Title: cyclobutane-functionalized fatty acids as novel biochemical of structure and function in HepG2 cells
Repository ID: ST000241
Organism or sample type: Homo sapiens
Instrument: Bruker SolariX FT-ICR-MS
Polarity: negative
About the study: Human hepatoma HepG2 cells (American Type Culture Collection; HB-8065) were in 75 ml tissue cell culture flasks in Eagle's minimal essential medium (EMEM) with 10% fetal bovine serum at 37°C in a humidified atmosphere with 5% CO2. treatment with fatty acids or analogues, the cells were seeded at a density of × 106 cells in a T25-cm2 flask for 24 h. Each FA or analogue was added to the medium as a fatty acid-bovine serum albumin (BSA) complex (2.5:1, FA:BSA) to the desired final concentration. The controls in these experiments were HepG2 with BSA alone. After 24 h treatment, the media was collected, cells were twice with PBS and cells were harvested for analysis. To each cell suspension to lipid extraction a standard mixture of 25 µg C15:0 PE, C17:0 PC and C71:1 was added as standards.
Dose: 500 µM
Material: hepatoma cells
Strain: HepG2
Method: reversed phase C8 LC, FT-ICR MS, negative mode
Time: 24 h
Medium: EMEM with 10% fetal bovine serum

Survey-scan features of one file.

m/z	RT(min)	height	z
826.086	0.37	1.6e5	-
670.072	2.59	1.5e5	-
826.087	2.99	1.4e5	-
670.073	4.21	1.4e5	-
826.086	4.63	1.4e5	-
826.086	5.35	1.4e5	-
826.087	6.47	1.5e5	-
670.072	6.51	1.4e5	-
449.144	10.98	2.8e5	1
449.144	11.55	2.9e5	1
459.196	11.65	1.3e5	-
619.358	12.64	3.8e5	1
448.168	12.67	1.4e5	-
431.178	12.68	3.4e5	1
421.150	12.68	1.5e5	-
499.164	12.70	3.6e5	1
830.569	13.78	1.3e5	-
847.483	14.91	2.4e5	1
293.177	15.96	1.3e5	-
450.257	16.10	1.6e5	-
500.271	16.22	2.0e5	-
792.520	16.22	1.5e5	-
830.569	16.25	5.1e5	-
219.174	16.26	2.9e5	-
325.181	16.28	1.8e5	-
299.199	16.32	5.8e5	-
599.399	16.32	1.6e5	-
831.573	16.35	2.7e5	-
807.574	16.35	2.5e5	-
300.203	16.37	1.7e5	-
341.267	16.37	1.7e5	-
299.199	16.47	4.9e5	-
339.230	16.47	1.9e5	-
639.429	16.50	5.6e5	1
339.230	16.56	4.9e5	1
679.459	16.59	2.1e5	-
671.068	16.64	1.3e5	-
832.586	17.19	1.3e5	-
325.272	17.26	1.3e5	-
538.306	17.41	1.3e5	-
452.272	17.58	1.4e6	1
832.586	17.68	1.5e5	-
671.067	17.73	1.4e5	-
491.288	17.86	2.8e5	1
325.272	17.92	2.7e5	-
478.287	17.96	1.5e6	1
301.215	18.07	1.6e5	-
599.309	18.11	1.8e5	1
443.290	18.28	5.6e5	1
395.291	18.73	1.5e5	-
504.196	18.73	1.4e5	-
830.569	18.83	4.4e5	-
856.584	18.83	1.4e5	-
857.652	19.22	1.7e5	-
540.322	19.28	1.2e6	-
541.325	19.34	3.9e5	-
480.295	19.35	1.5e5	-
480.303	19.40	1.7e6	1
831.572	19.56	2.4e5	-
566.336	19.58	6.0e5	-
506.317	19.61	2.4e5	-
301.251	19.61	1.4e5	-
465.295	19.64	1.3e5	-
567.340	19.68	2.1e5	-
255.231	19.76	3.7e5	1
255.231	19.80	4.0e5	-
856.584	19.85	1.5e5	-
281.247	19.97	3.7e5	-
856.583	20.04	1.3e5	-
465.298	20.11	1.5e5	-
832.586	20.52	2.5e5	-
793.523	20.56	1.8e5	-
857.652	20.59	1.4e5	-
856.583	20.62	1.9e5	-
806.571	20.67	1.3e6	-
858.599	20.71	1.3e5	-
807.574	20.79	6.6e5	-
833.589	20.80	1.4e5	-
792.519	20.83	2.5e5	-
501.306	20.89	2.3e5	-
818.534	21.04	1.4e5	-
808.577	21.06	2.3e5	-
283.262	21.15	3.0e5	-
283.262	21.26	6.2e5	1
857.652	21.28	1.3e5	-
874.556	21.41	1.3e5	-
831.638	21.43	1.5e5	-
935.477	21.46	1.6e5	-
846.563	21.47	2.2e5	1
804.556	21.55	1.5e5	-
820.550	21.56	1.9e5	-
297.277	21.61	5.6e5	-
856.524	21.64	1.3e5	-
297.278	21.68	1.4e6	-
298.281	21.71	5.2e5	-
297.277	21.77	5.6e6	-
298.281	21.83	1.3e6	-
595.544	21.85	3.0e5	-
617.537	21.86	2.3e5	1
595.543	21.89	5.0e5	1
